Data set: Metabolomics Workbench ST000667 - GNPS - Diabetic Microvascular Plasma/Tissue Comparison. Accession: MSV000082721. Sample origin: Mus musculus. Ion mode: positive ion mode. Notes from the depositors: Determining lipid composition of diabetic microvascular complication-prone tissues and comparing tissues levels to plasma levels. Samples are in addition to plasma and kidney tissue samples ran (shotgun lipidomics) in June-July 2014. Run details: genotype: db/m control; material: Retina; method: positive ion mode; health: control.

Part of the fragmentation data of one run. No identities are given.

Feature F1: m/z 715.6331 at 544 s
m/z 59.062 (I 14);
m/z 195.028 (I 3);
m/z 521.467 (I 2);
m/z 600.495 (I 4);
m/z 715.637 (I 100)

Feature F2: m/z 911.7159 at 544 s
m/z 59.064 (I 4);
m/z 195.034 (I 2);
m/z 277.208 (I 1);
m/z 717.566 (I 4);
m/z 726.550 (I 10);
m/z 726.640 (I 2);
m/z 789.615 (I 1);
m/z 816.361 (I 5);
m/z 816.382 (I 2);
m/z 829.763 (I 5);
m/z 836.489 (I 1);
m/z 851.421 (I 1);
m/z 851.567 (I 2);
m/z 878.606 (I 1);
m/z 894.623 (I 3);
m/z 894.675 (I 4);
m/z 894.734 (I 7);
m/z 911.728 (I 100)

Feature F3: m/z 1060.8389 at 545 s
m/z 184.074 (I 4);
m/z 1002.786 (I 100);
m/z 1060.837 (I 27)

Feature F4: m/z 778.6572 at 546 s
m/z 209.012 (I 5);
m/z 221.048 (I 14);
m/z 237.042 (I 15);
m/z 239.063 (I 4);
m/z 253.038 (I 5);
m/z 473.332 (I 21);
m/z 479.303 (I 6);
m/z 489.326 (I 3);
m/z 491.338 (I 19);
m/z 549.465 (I 4);
m/z 637.547 (I 5);
m/z 663.612 (I 5);
m/z 710.392 (I 8);
m/z 725.607 (I 10);
m/z 731.588 (I 9);
m/z 743.616 (I 95);
m/z 761.625 (I 24);
m/z 778.655 (I 100)

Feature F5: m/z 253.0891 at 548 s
m/z 59.063 (I 43);
m/z 88.936 (I 3);
m/z 114.952 (I 4);
m/z 116.968 (I 86);
m/z 134.979 (I 7);
m/z 152.990 (I 3);
m/z 195.036 (I 100);
m/z 253.090 (I 12)

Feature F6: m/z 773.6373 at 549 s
m/z 59.063 (I 6);
m/z 195.035 (I 5);
m/z 221.084 (I 24);
m/z 222.081 (I 4);
m/z 225.043 (I 4);
m/z 239.094 (I 8);
m/z 281.047 (I 6);
m/z 282.053 (I 6);
m/z 295.103 (I 16);
m/z 296.105 (I 11);
m/z 369.119 (I 16);
m/z 370.127 (I 13);
m/z 687.563 (I 6);
m/z 715.623 (I 10);
m/z 755.708 (I 4);
m/z 756.246 (I 6);
m/z 756.539 (I 7);
m/z 773.634 (I 100)

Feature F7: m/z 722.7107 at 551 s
m/z 59.063 (I 20);
m/z 369.349 (I 6);
m/z 423.350 (I 7);
m/z 449.363 (I 3);
m/z 451.370 (I 6);
m/z 451.392 (I 3);
m/z 465.390 (I 9);
m/z 479.411 (I 6);
m/z 505.409 (I 5);
m/z 521.456 (I 7);
m/z 603.534 (I 6);
m/z 646.644 (I 5);
m/z 686.680 (I 8);
m/z 704.692 (I 18);
m/z 705.494 (I 5);
m/z 705.543 (I 6);
m/z 705.715 (I 4);
m/z 722.714 (I 100)

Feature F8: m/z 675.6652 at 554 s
m/z 360.351 (I 87);
m/z 640.626 (I 100);
m/z 658.635 (I 5);
m/z 675.664 (I 20)

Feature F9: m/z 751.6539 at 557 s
m/z 59.063 (I 17);
m/z 195.034 (I 4);
m/z 217.021 (I 2);
m/z 361.273 (I 1);
m/z 508.441 (I 5);
m/z 610.511 (I 3);
m/z 640.619 (I 33);
m/z 643.626 (I 3);
m/z 673.508 (I 6);
m/z 682.622 (I 3);
m/z 691.515 (I 6);
m/z 702.638 (I 6);
m/z 716.593 (I 12);
m/z 734.513 (I 6);
m/z 734.576 (I 8);
m/z 734.605 (I 8);
m/z 751.644 (I 100)

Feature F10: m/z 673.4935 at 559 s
m/z 358.336 (I 17);
m/z 638.619 (I 100);
m/z 655.314 (I 5)

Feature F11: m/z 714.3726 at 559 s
m/z 281.288 (I 3);
m/z 282.287 (I 3);
m/z 359.216 (I 2);
m/z 360.354 (I 42);
m/z 361.356 (I 42);
m/z 639.564 (I 3);
m/z 639.575 (I 5);
m/z 640.631 (I 14);
m/z 641.635 (I 100)

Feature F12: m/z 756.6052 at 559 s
m/z 337.238 (I 19);
m/z 337.886 (I 1);
m/z 355.252 (I 7);
m/z 360.354 (I 1);
m/z 373.259 (I 1);
m/z 397.293 (I 2);
m/z 415.308 (I 1);
m/z 416.311 (I 1);
m/z 483.373 (I 1);
m/z 696.585 (I 30);
m/z 714.587 (I 2);
m/z 756.604 (I 100)

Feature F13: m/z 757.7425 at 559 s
m/z 100.113 (I 20);
m/z 195.037 (I 2);
m/z 337.242 (I 14);
m/z 338.242 (I 9);
m/z 338.264 (I 1);
m/z 355.254 (I 6);
m/z 356.257 (I 3);
m/z 397.287 (I 2);
m/z 518.474 (I 1);
m/z 532.488 (I 1);
m/z 684.639 (I 3);
m/z 696.575 (I 6);
m/z 696.611 (I 4);
m/z 697.587 (I 50);
m/z 699.503 (I 2);
m/z 715.579 (I 3);
m/z 715.612 (I 2);
m/z 757.736 (I 100)

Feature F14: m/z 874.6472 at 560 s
m/z 217.017 (I 52);
m/z 545.504 (I 4);
m/z 680.618 (I 100);
m/z 874.646 (I 88)

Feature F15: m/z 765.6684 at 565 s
m/z 59.063 (I 13);
m/z 400.331 (I 1);
m/z 522.455 (I 3);
m/z 531.987 (I 1);
m/z 532.493 (I 4);
m/z 532.990 (I 2);
m/z 539.993 (I 2);
m/z 579.535 (I 2);
m/z 580.538 (I 17);
m/z 589.462 (I 2);
m/z 624.507 (I 11);
m/z 650.517 (I 1);
m/z 680.615 (I 7);
m/z 683.625 (I 2);
m/z 703.605 (I 2);
m/z 730.605 (I 2);
m/z 748.701 (I 2);
m/z 765.666 (I 100)

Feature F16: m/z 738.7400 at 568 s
m/z 59.063 (I 14);
m/z 285.240 (I 14);
m/z 432.298 (I 12);
m/z 451.300 (I 11);
m/z 465.392 (I 30);
m/z 467.405 (I 99);
m/z 479.398 (I 18);
m/z 479.419 (I 42);
m/z 481.422 (I 50);
m/z 493.421 (I 88);
m/z 495.436 (I 60);
m/z 507.440 (I 100);
m/z 521.453 (I 64);
m/z 535.468 (I 20);
m/z 703.572 (I 16);
m/z 721.456 (I 13);
m/z 721.586 (I 14);
m/z 738.741 (I 85)

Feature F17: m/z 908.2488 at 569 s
m/z 59.062 (I 1);
m/z 221.086 (I 4);
m/z 222.078 (I 1);
m/z 223.076 (I 1);
m/z 266.992 (I 1);
m/z 281.045 (I 1);
m/z 281.065 (I 1);
m/z 341.018 (I 4);
m/z 355.072 (I 5);
m/z 356.076 (I 1);
m/z 357.069 (I 5);
m/z 371.096 (I 1);
m/z 429.092 (I 4);
m/z 430.081 (I 2);
m/z 431.087 (I 4);
m/z 713.681 (I 4);
m/z 866.936 (I 2);
m/z 908.258 (I 100)

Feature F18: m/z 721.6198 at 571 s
m/z 59.063 (I 11);
m/z 451.208 (I 2);
m/z 580.524 (I 2);
m/z 580.557 (I 1);
m/z 606.552 (I 3);
m/z 661.658 (I 1);
m/z 703.412 (I 1);
m/z 721.619 (I 100)

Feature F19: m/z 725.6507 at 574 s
m/z 59.063 (I 6);
m/z 59.071 (I 2);
m/z 424.448 (I 7);
m/z 454.410 (I 4);
m/z 531.475 (I 10);
m/z 627.528 (I 7);
m/z 689.693 (I 9);
m/z 690.650 (I 9);
m/z 707.715 (I 33);
m/z 725.653 (I 100)

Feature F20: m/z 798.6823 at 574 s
m/z 123.046 (I 4);
m/z 155.071 (I 11);
m/z 197.081 (I 10);
m/z 198.085 (I 8);
m/z 213.033 (I 4);
m/z 227.054 (I 79);
m/z 259.082 (I 35);
m/z 260.245 (I 4);
m/z 411.043 (I 5);
m/z 465.316 (I 6);
m/z 497.352 (I 11);
m/z 511.361 (I 75);
m/z 749.621 (I 4);
m/z 763.663 (I 3);
m/z 766.603 (I 5);
m/z 780.620 (I 4);
m/z 781.613 (I 4);
m/z 781.655 (I 100)

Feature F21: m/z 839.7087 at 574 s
m/z 59.063 (I 5);
m/z 195.034 (I 1);
m/z 494.411 (I 2);
m/z 624.496 (I 3);
m/z 645.568 (I 3);
m/z 645.629 (I 2);
m/z 653.558 (I 2);
m/z 654.539 (I 2);
m/z 654.559 (I 2);
m/z 762.492 (I 2);
m/z 762.522 (I 5);
m/z 774.540 (I 6);
m/z 790.661 (I 2);
m/z 791.529 (I 1);
m/z 792.537 (I 7);
m/z 822.600 (I 2);
m/z 836.982 (I 1);
m/z 839.699 (I 100)

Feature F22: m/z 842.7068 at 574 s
m/z 395.315 (I 2);
m/z 397.296 (I 5);
m/z 411.306 (I 3);
m/z 411.342 (I 2);
m/z 413.292 (I 3);
m/z 423.316 (I 3);
m/z 425.326 (I 6);
m/z 439.338 (I 3);
m/z 453.363 (I 3);
m/z 467.374 (I 3);
m/z 495.450 (I 5);
m/z 523.472 (I 16);
m/z 537.487 (I 1);
m/z 551.495 (I 4);
m/z 641.564 (I 2);
m/z 657.557 (I 2);
m/z 751.727 (I 2);
m/z 842.702 (I 100)

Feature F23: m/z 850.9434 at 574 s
m/z 195.034 (I 32);
m/z 537.481 (I 37);
m/z 547.340 (I 42);
m/z 549.486 (I 27);
m/z 551.500 (I 57);
m/z 563.330 (I 37);
m/z 577.483 (I 87);
m/z 577.517 (I 34);
m/z 591.490 (I 26);
m/z 799.599 (I 42);
m/z 799.628 (I 91);
m/z 799.663 (I 39);
m/z 803.623 (I 40);
m/z 815.637 (I 80);
m/z 815.667 (I 100);
m/z 817.633 (I 70);
m/z 833.664 (I 95);
m/z 833.731 (I 43)

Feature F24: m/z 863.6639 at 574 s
m/z 69.047 (I 15);
m/z 550.489 (I 2);
m/z 564.469 (I 4);
m/z 577.513 (I 1);
m/z 781.623 (I 1);
m/z 801.365 (I 1);
m/z 846.715 (I 7);
m/z 863.664 (I 100)

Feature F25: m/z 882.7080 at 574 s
m/z 59.063 (I 5);
m/z 469.351 (I 29);
m/z 565.515 (I 31);
m/z 579.538 (I 8);
m/z 609.515 (I 8);
m/z 691.641 (I 17);
m/z 697.506 (I 100);
m/z 697.542 (I 9);
m/z 822.574 (I 28);
m/z 882.703 (I 38)

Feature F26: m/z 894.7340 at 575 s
m/z 100.111 (I 5);
m/z 481.351 (I 2);
m/z 491.376 (I 2);
m/z 547.491 (I 2);
m/z 575.502 (I 2);
m/z 577.508 (I 3);
m/z 603.504 (I 2);
m/z 700.497 (I 2);
m/z 700.676 (I 2);
m/z 829.686 (I 5);
m/z 847.671 (I 5);
m/z 859.655 (I 2);
m/z 859.706 (I 6);
m/z 859.777 (I 10);
m/z 863.446 (I 3);
m/z 877.687 (I 2);
m/z 877.714 (I 4);
m/z 894.727 (I 100)

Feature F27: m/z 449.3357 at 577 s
m/z 59.063 (I 100);
m/z 116.966 (I 20);
m/z 134.983 (I 11);
m/z 195.035 (I 53);
m/z 196.038 (I 19);
m/z 197.045 (I 10);
m/z 238.998 (I 19);
m/z 253.080 (I 9);
m/z 254.102 (I 23);
m/z 254.972 (I 9);
m/z 255.001 (I 14);
m/z 255.093 (I 12);
m/z 255.167 (I 12);
m/z 318.987 (I 27);
m/z 361.036 (I 18);
m/z 373.066 (I 11);
m/z 388.939 (I 13);
m/z 449.337 (I 100)

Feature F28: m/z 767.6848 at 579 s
m/z 59.062 (I 9);
m/z 211.202 (I 1);
m/z 493.422 (I 2);
m/z 494.419 (I 2);
m/z 495.427 (I 5);
m/z 496.429 (I 5);
m/z 520.454 (I 2);
m/z 521.447 (I 6);
m/z 522.435 (I 2);
m/z 522.462 (I 3);
m/z 523.463 (I 5);
m/z 523.473 (I 1);
m/z 524.456 (I 11);
m/z 573.545 (I 1);
m/z 578.523 (I 2);
m/z 652.533 (I 6);
m/z 685.442 (I 5);
m/z 767.679 (I 100)

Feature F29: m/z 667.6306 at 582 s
m/z 59.062 (I 16);
m/z 195.032 (I 4);
m/z 217.017 (I 2);
m/z 237.083 (I 5);
m/z 370.368 (I 1);
m/z 371.365 (I 1);
m/z 431.104 (I 1);
m/z 473.249 (I 1);
m/z 473.261 (I 1);
m/z 532.497 (I 1);
m/z 552.502 (I 4);
m/z 632.644 (I 3);
m/z 649.610 (I 4);
m/z 650.570 (I 1);
m/z 650.610 (I 5);
m/z 650.666 (I 4);
m/z 665.487 (I 3);
m/z 667.630 (I 100)

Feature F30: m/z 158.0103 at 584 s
m/z 54.988 (I 4);
m/z 57.936 (I 24);
m/z 97.992 (I 3);
m/z 98.961 (I 13);
m/z 98.977 (I 100)
